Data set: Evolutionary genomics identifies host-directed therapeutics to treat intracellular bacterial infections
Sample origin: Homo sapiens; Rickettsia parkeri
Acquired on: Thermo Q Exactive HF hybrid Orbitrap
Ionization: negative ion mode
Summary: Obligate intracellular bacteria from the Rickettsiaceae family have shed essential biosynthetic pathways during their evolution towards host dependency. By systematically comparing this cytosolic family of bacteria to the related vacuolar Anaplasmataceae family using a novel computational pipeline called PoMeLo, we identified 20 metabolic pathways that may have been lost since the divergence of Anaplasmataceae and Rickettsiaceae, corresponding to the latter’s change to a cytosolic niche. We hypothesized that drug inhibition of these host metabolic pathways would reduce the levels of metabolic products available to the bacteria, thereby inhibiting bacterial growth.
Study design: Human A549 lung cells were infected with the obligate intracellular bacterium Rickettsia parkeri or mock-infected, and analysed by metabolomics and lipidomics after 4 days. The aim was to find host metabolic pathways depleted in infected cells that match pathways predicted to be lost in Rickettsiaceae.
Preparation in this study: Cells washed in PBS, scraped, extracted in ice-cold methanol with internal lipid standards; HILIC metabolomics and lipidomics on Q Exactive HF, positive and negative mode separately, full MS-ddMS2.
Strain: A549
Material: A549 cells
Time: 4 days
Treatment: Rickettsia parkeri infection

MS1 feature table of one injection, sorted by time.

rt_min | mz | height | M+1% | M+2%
7.30 | 257.7401 | 1.1e5 | - | -
7.30 | 255.7442 | 1.0e5 | - | -
7.31 | 162.8307 | 1.3e5 | - | -
7.31 | 160.8340 | 1.3e5 | - | -
7.32 | 195.8150 | 2.3e5 | - | -
7.32 | 134.8943 | 1.8e5 | - | -
7.32 | 146.0457 | 1.7e5 | - | -
7.32 | 195.7627 | 1.5e5 | - | -
7.33 | 315.8333 | 2.7e5 | - | -
7.33 | 265.8508 | 4.1e5 | - | -
7.33 | 197.8601 | 2.5e5 | - | -
7.33 | 235.9260 | 1.9e5 | - | -
7.33 | 257.8972 | 1.3e5 | - | -
7.33 | 199.8581 | 1.2e5 | - | -
7.33 | 122.0246 | 1.0e5 | - | -
7.33 | 186.8655 | 9.1e4 | - | -
7.34 | 180.8995 | 5.4e5 | - | -
7.34 | 160.0614 | 2.8e5 | - | -
7.34 | 317.8300 | 2.0e5 | - | -
7.34 | 128.8780 | 2.0e5 | - | -
7.34 | 197.7587 | 1.7e5 | - | -
7.34 | 134.0471 | 1.2e5 | - | -
7.34 | 164.8739 | 1.2e5 | - | -
7.35 | 61.9882 | 7.6e5 | - | -
7.35 | 189.8579 | 4.1e5 | - | -
7.35 | 172.8677 | 4.0e5 | - | -
7.35 | 182.8963 | 1.5e5 | - | -
7.35 | 192.9287 | 1.0e5 | - | -
7.35 | 142.9816 | 1.0e5 | - | -
7.36 | 190.9283 | 8.9e5 | - | -
7.36 | 187.8609 | 7.8e5 | - | -
7.36 | 161.8423 | 5.5e5 | - | -
7.36 | 170.8707 | 5.3e5 | - | -
7.36 | 146.9384 | 4.1e5 | - | -
7.36 | 126.8808 | 3.3e5 | - | -
7.36 | 136.9097 | 1.8e5 | - | -
7.36 | 222.8422 | 1.1e5 | - | -
7.36 | 191.8550 | 1.1e5 | - | -
7.36 | 154.9281 | 2.5e5 | - | -
7.36 | 187.0722 | 1.2e5 | - | -
7.37 | 231.9315 | 1.0e6 | - | -
7.37 | 162.8758 | 3.6e5 | - | -
7.37 | 187.9416 | 1.3e5 | - | -
7.38 | 136.8629 | 1.2e6 | - | -
7.38 | 123.9019 | 2.8e5 | - | -
7.38 | 138.8600 | 1.9e5 | - | -
7.38 | 164.9568 | 1.3e5 | - | -
7.38 | 225.0615 | 1.2e6 | - | -
7.38 | 266.0881 | 1.0e6 | 8 | -
7.38 | 268.1038 | 9.1e5 | - | -
7.38 | 161.0454 | 2.7e5 | - | -
7.38 | 113.0243 | 2.5e5 | - | -
7.38 | 119.0348 | 2.5e5 | - | -
7.38 | 220.0825 | 2.1e5 | - | -
7.38 | 326.9033 | 2.1e5 | - | -
7.38 | 143.0348 | 1.7e5 | - | -
7.38 | 258.9157 | 1.5e5 | - | -
7.38 | 71.0138 | 1.5e5 | - | -
7.38 | 101.0244 | 1.3e5 | - | -
7.38 | 125.8999 | 1.1e5 | - | -
7.38 | 334.0757 | 9.0e4 | - | -
7.39 | 578.8691 | 2.4e5 | - | -
7.39 | 646.8567 | 1.8e5 | - | -
7.39 | 714.8443 | 1.3e5 | - | -
7.39 | 512.8787 | 9.3e4 | - | -
7.40 | 651.8710 | 1.1e5 | - | -
7.40 | 98.9068 | 1.2e5 | - | -
7.41 | 753.8529 | 1.2e5 | - | -
7.41 | 787.8458 | 1.0e5 | - | -
7.42 | 112.9816 | 1.2e6 | - | -
7.42 | 113.3247 | 2.0e5 | - | -
7.43 | 248.8854 | 2.7e5 | - | -
7.43 | 180.9259 | 2.4e5 | - | -
7.44 | 316.8400 | 1.6e5 | - | -
7.45 | 317.0506 | 2.7e5 | - | -
7.45 | 385.0731 | 1.2e5 | - | -
7.46 | 170.9441 | 5.3e5 | - | -
7.46 | 308.9162 | 3.0e5 | - | -
7.46 | 172.9411 | 2.2e5 | - | -
7.47 | 306.9190 | 9.5e5 | - | -
7.47 | 112.9781 | 6.7e5 | - | -
7.47 | 180.9821 | 2.8e5 | - | -
7.48 | 249.0346 | 6.9e5 | - | -
7.48 | 317.0551 | 4.6e5 | - | -
7.48 | 522.9145 | 4.2e5 | - | -
7.48 | 442.8941 | 4.1e5 | - | -
7.48 | 691.3811 | 4.0e5 | - | -
7.48 | 590.9023 | 3.7e5 | - | -
7.48 | 510.8813 | 3.3e5 | - | -
7.48 | 623.3933 | 3.2e5 | - | -
7.48 | 861.3496 | 2.5e5 | - | -
7.48 | 658.8901 | 2.4e5 | - | -
7.48 | 385.0787 | 2.3e5 | - | -
7.48 | 384.8009 | 2.3e5 | - | -
7.48 | 512.8788 | 1.5e5 | - | -
7.48 | 589.3994 | 1.5e5 | - | -
7.48 | 444.8913 | 1.5e5 | - | -
7.49 | 238.9315 | 9.3e5 | - | -
7.49 | 240.9287 | 3.5e5 | - | -
7.49 | 104.9204 | 1.2e5 | - | -
